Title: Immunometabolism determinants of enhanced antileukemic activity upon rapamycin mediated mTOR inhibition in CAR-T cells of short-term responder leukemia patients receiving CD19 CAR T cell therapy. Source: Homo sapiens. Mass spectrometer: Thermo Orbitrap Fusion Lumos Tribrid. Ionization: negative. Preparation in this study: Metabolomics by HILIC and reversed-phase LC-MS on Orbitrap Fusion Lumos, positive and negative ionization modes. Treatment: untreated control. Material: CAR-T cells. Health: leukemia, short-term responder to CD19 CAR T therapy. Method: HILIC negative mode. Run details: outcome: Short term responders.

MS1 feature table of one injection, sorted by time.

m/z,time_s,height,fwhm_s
233.9243,613,6.7e4,19
210.9313,614,2.9e5,17
292.8915,614,8.2e4,17
237.9497,614,8.0e4,18
352.0224,614,8.0e4,11
243.0097,614,6.8e4,29
310.9022,614,6.4e4,18
239.9701,615,6.5e4,48
209.9342,615,6.3e4,17
302.9960,615,4.6e4,5
214.0082,615,5.0e4,5
129.0306,616,4.8e5,5
235.9536,616,2.9e5,15
86.0248,616,2.3e5,5
221.0601,616,1.3e5,10
313.9310,616,1.2e5,10
117.0194,616,8.2e4,36
114.9341,616,7.6e4,21
158.9931,616,7.3e4,22
239.9451,616,4.9e4,17
309.0941,616,5.4e4,5
336.0485,616,5.3e4,12
117.9287,618,1.6e5,21
290.9688,618,5.8e4,15
92.9280,618,4.5e5,2
160.8421,618,4.0e5,2
170.8332,618,4.0e5,2
162.8391,618,4.0e5,3
136.8917,618,3.2e5,3
108.9020,618,3.0e5,2
94.9251,618,3.0e5,2
168.8362,618,2.6e5,2
173.0042,618,2.3e5,2
263.9498,618,2.3e5,2
110.8991,618,2.2e5,2
191.0198,618,2.0e5,2
119.9470,618,1.9e5,2
309.0295,618,1.9e5,2
325.0034,618,1.7e5,10
96.9697,618,1.3e5,19
195.0448,618,1.3e5,4
132.8679,618,1.1e5,24
99.0088,618,1.0e5,17
192.9586,618,9.1e4,6
175.0012,618,7.4e4,2
130.9573,618,6.8e4,2
212.9273,618,6.4e4,17
327.0006,618,6.3e4,11
121.9440,618,5.6e4,3
220.9710,618,5.6e4,3
311.0263,618,5.4e4,2
121.0295,619,1.9e5,26
269.0812,619,2.1e5,9
333.0740,619,2.0e5,13
201.0255,619,1.2e5,24
211.0758,619,7.6e4,10
78.9591,619,5.1e4,20
270.9261,619,4.6e4,16
325.1844,619,4.5e4,22
159.0663,620,9.0e4,12
129.0194,620,5.5e4,27
75.0087,621,5.8e5,9
115.0401,621,2.1e5,24
337.0542,621,4.6e4,7
144.0302,621,4.5e5,5
126.0197,621,3.8e5,4
82.0298,621,8.0e4,5
226.0334,621,4.9e4,5
165.0193,622,2.1e5,10
131.0350,622,1.9e5,13
254.9609,622,1.7e5,13
314.9290,622,7.1e4,19
268.0676,622,7.0e4,5
100.0041,622,5.2e4,26
88.0040,623,2.6e5,6
72.9931,623,1.2e5,24
103.0037,623,1.2e5,8
299.0061,623,1.0e5,8
356.0899,623,6.3e4,4
170.0071,623,1.4e5,4
99.0088,623,9.1e4,4
282.1111,623,7.7e4,2
117.0557,623,6.2e4,101
222.0990,623,5.7e4,2
276.9428,623,5.4e4,3
146.9660,624,4.7e5,21
96.9763,624,4.4e5,23
156.9972,624,2.8e5,20
71.0138,624,2.8e5,5
94.9807,624,1.8e5,27
320.9971,624,1.5e5,4
293.0490,624,1.3e5,6
269.0879,624,1.3e5,3
285.9998,624,1.2e5,18
145.0506,624,1.1e5,16
358.9462,624,6.7e4,2
255.0722,624,5.3e4,6
143.0348,624,5.0e5,6
87.0088,624,3.9e5,29
209.0995,624,2.4e5,3
187.0976,624,1.4e5,3
403.0003,624,1.1e5,4
273.9786,624,1.1e5,2
245.9837,624,1.1e5,3
345.0156,624,6.0e4,2
114.9206,624,5.7e4,3
128.0353,624,5.2e4,15
76.9700,624,5.0e4,23
125.0245,624,4.8e4,5
271.2330,625,3.9e5,2
143.9913,625,3.2e5,7
192.1093,625,1.9e5,3
123.1157,625,1.6e5,3
116.0717,625,1.5e5,3
85.0295,625,1.1e5,8
262.1567,625,9.9e4,2
239.0597,625,7.0e4,5
120.0167,625,6.5e4,2
149.0456,625,4.5e4,4
153.0171,625,4.5e4,2
616.1415,625,3.7e5,3
198.0747,625,1.1e5,2
205.1188,625,1.0e5,3
201.0199,625,7.5e4,2
567.0072,625,5.3e4,2
235.1215,625,4.9e4,3
239.0774,626,4.7e5,3
161.0455,626,3.9e5,7
698.1446,626,3.1e5,5
321.0802,626,2.3e5,3
780.1478,626,1.4e5,3
238.0932,626,1.3e5,3
250.0867,627,2.9e5,5
358.9946,628,1.8e5,8
554.0411,628,2.5e5,5
118.9696,628,2.2e5,8
276.9918,628,1.8e5,8
691.1997,628,1.5e5,7
116.9725,629,5.7e5,7
171.0276,629,3.9e5,6
76.2571,629,3.3e5,6
82.0033,629,3.1e5,4
139.2347,629,2.9e5,7
142.8332,629,2.7e5,8
401.0416,629,2.0e5,5
718.0461,629,1.6e5,4
280.9787,629,2.4e5,6
319.0386,629,2.1e5,5
783.0265,629,2.1e5,6
756.0397,629,2.1e5,5
444.9856,629,1.4e5,6
76.2557,630,4.2e5,6
96.7564,630,3.7e5,5
127.9966,630,3.1e5,8
96.7584,630,2.5e5,6
362.9822,630,2.3e5,6
79.4496,630,1.7e5,5
99.0063,630,1.6e5,9
196.0590,630,1.0e5,6
70.3378,631,4.6e5,5
155.0326,631,4.2e5,8
620.0232,631,2.4e5,7
140.7862,631,2.0e5,8
70.3391,631,1.9e5,6
129.0058,631,1.7e5,8
117.2574,631,1.7e5,6
457.0188,631,1.6e5,6
114.0561,631,1.5e5,4
79.4509,631,1.5e5,6
85.5938,631,9.2e4,4
141.2474,631,2.6e5,6
157.0120,631,2.0e5,8
117.2597,631,1.6e5,6
237.0355,631,1.4e5,7
87.0088,632,4.1e5,3
473.3306,632,1.4e5,13
140.9942,632,2.1e5,5
112.9225,632,2.0e5,15
266.0815,633,4.7e5,6
222.0555,633,1.2e5,2
267.0658,633,5.4e4,10
616.0268,634,5.9e5,4
73.0295,634,4.7e5,10
698.0297,634,3.3e5,3
348.0847,634,5.2e4,4
125.0068,634,2.4e5,4
125.0045,634,9.9e4,4
435.0105,635,2.7e5,3
353.0072,635,1.9e5,4
517.0139,635,1.9e5,4
599.0177,635,1.6e5,3
191.9949,635,1.5e5,4
128.0351,635,1.4e5,3
272.9997,635,8.8e4,3
264.9918,635,8.1e4,8
208.9849,635,3.7e5,5
81.9532,635,8.6e4,4
681.0203,635,7.9e4,3
259.9821,635,6.7e4,4
180.0377,635,5.8e4,6
137.0278,635,5.2e4,5
114.9204,635,4.6e4,5
154.0984,636,4.8e4,5
165.0749,636,4.7e4,16
113.0609,636,4.5e4,5
94.9807,636,2.2e5,8
76.9700,636,7.6e4,9
236.1054,636,4.8e4,6
85.0044,637,3.6e5,6
146.0457,637,3.4e5,2
194.9887,637,3.2e5,8
110.0248,637,2.7e5,3
303.0339,637,1.8e5,5
201.0200,637,1.7e5,6
165.0408,637,9.4e4,7
93.0095,637,8.1e4,7
129.9758,637,5.1e4,4
390.0011,637,4.7e4,6
143.9912,638,4.8e5,6
75.0088,638,3.0e5,8
235.1214,638,8.7e4,6
211.0757,638,8.7e4,6
352.2131,638,7.7e4,7
278.9974,638,5.6e4,6
99.0452,638,4.9e4,6
323.0445,638,4.7e5,4
173.0567,638,3.6e5,5
280.9974,638,2.8e5,5
222.0303,638,2.4e5,5
191.0674,638,1.8e5,5
228.0489,638,1.6e5,4
129.0194,638,1.4e5,8
239.0596,638,1.3e5,9
170.0072,638,1.0e5,7
88.0041,638,9.7e4,8
137.0360,638,6.3e4,5
425.0581,638,6.0e4,4
320.9973,638,5.5e4,8
109.0408,638,4.9e4,6
281.0517,638,4.7e4,6
71.0251,638,4.5e4,5
355.9957,638,4.5e4,3
155.0716,638,4.4e4,7
196.9943,639,5.1e5,10
98.0247,639,1.1e5,5
232.9247,639,1.0e5,4
219.0622,639,8.3e4,4
178.9838,639,7.7e4,5
154.9474,639,7.2e4,5
117.0194,639,7.1e4,8
147.9466,639,6.7e4,7
251.0886,639,5.9e4,5
86.0248,639,5.8e4,5
231.0235,639,4.8e4,4
172.9579,639,3.7e5,4
158.9391,639,1.4e5,7
198.0384,639,6.3e4,5
256.9610,639,5.8e4,5
134.0474,639,5.0e4,6
102.0197,639,4.8e4,7
389.0356,640,5.5e5,3
471.0386,640,3.2e5,3
146.9659,640,3.0e5,4
116.0354,640,2.8e5,4
213.0129,640,2.6e5,2
553.0419,640,1.7e5,2
635.0451,640,1.0e5,3
302.0995,640,7.1e4,3
72.9931,640,6.4e4,7
209.0334,640,5.7e4,3
555.0515,641,1.0e5,7
637.0549,641,7.0e4,2
391.0453,641,3.5e5,6
143.0262,641,2.9e5,6
453.0761,642,5.0e5,4
475.0579,642,3.5e5,4
264.0718,642,2.8e5,4
290.0038,642,2.4e5,4
261.0531,642,2.1e5,4
619.0923,642,1.5e5,3
597.1105,642,1.5e5,3
159.0662,642,1.1e5,5
431.0939,642,1.0e5,4
641.0747,642,7.9e4,4
257.0193,642,6.7e4,4
286.0539,642,6.2e4,4
202.0413,642,5.6e4,5
474.0521,642,4.9e4,5
101.0214,642,4.5e4,4
294.0510,642,3.8e5,4
129.0387,642,2.8e5,4
460.0670,642,2.5e5,4
409.1119,642,2.3e5,4
76.0483,642,2.0e5,4
416.1029,642,1.6e5,4
118.0259,642,1.4e5,4
604.1016,642,1.1e5,4
220.9697,642,9.0e4,2
626.0834,642,6.9e4,4
438.0850,642,6.7e4,4
263.0656,642,6.2e4,3
648.0654,642,5.8e4,4
445.0759,642,5.5e4,3
325.0160,642,4.6e4,4
473.0483,644,2.0e5,6
376.0541,644,1.6e5,5
458.0576,644,8.3e4,5
557.0612,644,6.9e4,5
542.0703,644,5.3e4,5
279.0599,644,2.4e5,4
292.0416,644,1.1e5,7
374.0447,644,9.6e4,4
302.0006,644,7.8e4,2
124.0073,645,4.4e5,2
213.0129,645,4.2e5,2
237.0915,645,1.4e5,7
456.0479,645,5.7e4,4
553.0420,645,1.4e5,5
635.0457,645,7.2e4,5
141.0063,645,6.2e4,10
159.0299,645,6.1e4,5
114.9363,645,4.4e4,14
119.0351,646,5.7e5,10
179.0382,646,4.8e5,6
158.9101,647,2.2e5,134
222.0302,647,4.7e4,4
196.9943,647,5.9e5,6
143.9913,647,4.4e5,5
551.0328,647,3.1e5,4
291.0075,647,2.6e5,6
373.0106,647,1.9e5,4
254.9610,647,1.5e5,5
123.9020,647,1.5e5,10
116.9725,647,1.3e5,6
112.9225,647,1.3e5,9
209.0043,647,1.3e5,7
633.0361,647,1.2e5,4
455.0138,647,9.7e4,4
321.0739,647,8.5e4,3
173.9575,647,8.5e4,6
537.0169,647,8.0e4,4
191.0674,647,7.6e4,4
358.9462,647,6.8e4,4
280.9974,647,6.4e4,4
197.9632,647,6.1e4,6
197.9938,647,5.7e4,5
278.9974,647,5.4e4,4
129.9758,647,5.2e4,3
715.0396,647,4.7e4,4
323.0442,647,4.7e4,5
320.9971,647,4.5e4,5
87.0088,648,5.0e5,6
232.9247,648,3.3e5,6
141.0107,648,2.3e5,14
256.9611,648,1.8e5,5
129.0194,648,1.1e5,5
314.9280,648,6.8e4,4
440.9492,648,5.3e4,4
154.9961,648,5.2e4,5
522.9524,648,5.1e4,3
299.0063,648,4.5e4,6
206.0104,648,4.4e4,6
156.9909,648,1.9e5,24
94.9807,648,1.8e5,7
233.9243,648,5.0e4,5
118.9696,648,4.8e4,6
75.0088,649,2.7e5,7
96.9763,649,1.8e5,12
154.9474,649,1.7e5,6
232.9789,649,1.2e5,6
98.9720,649,1.2e5,6
156.9975,649,1.0e5,12
174.9544,649,7.0e4,6
157.9708,649,6.1e4,5
292.8915,649,5.2e4,7
76.9700,649,4.7e4,7
292.9459,649,4.5e4,6
222.0554,649,2.4e5,3
501.0651,649,1.7e5,2
583.0688,649,8.7e4,2
267.0656,649,6.0e4,7
264.0658,649,5.8e4,3
250.9816,649,4.9e4,6
337.0590,650,5.9e5,6
419.0620,650,2.9e5,3
421.0715,650,1.6e5,2
309.0419,650,1.2e5,3
503.0744,650,9.9e4,2
615.1049,650,4.4e4,2
78.0579,650,1.6e5,2
287.0601,650,9.6e4,3
143.0263,650,8.8e4,4
505.0842,650,6.9e4,3
203.0475,651,3.7e5,4
535.1107,651,2.5e5,4
105.0740,651,1.2e5,3
264.0719,651,7.7e4,2
371.0987,651,5.8e4,4
513.1286,651,3.5e5,3
290.0037,651,3.2e5,3
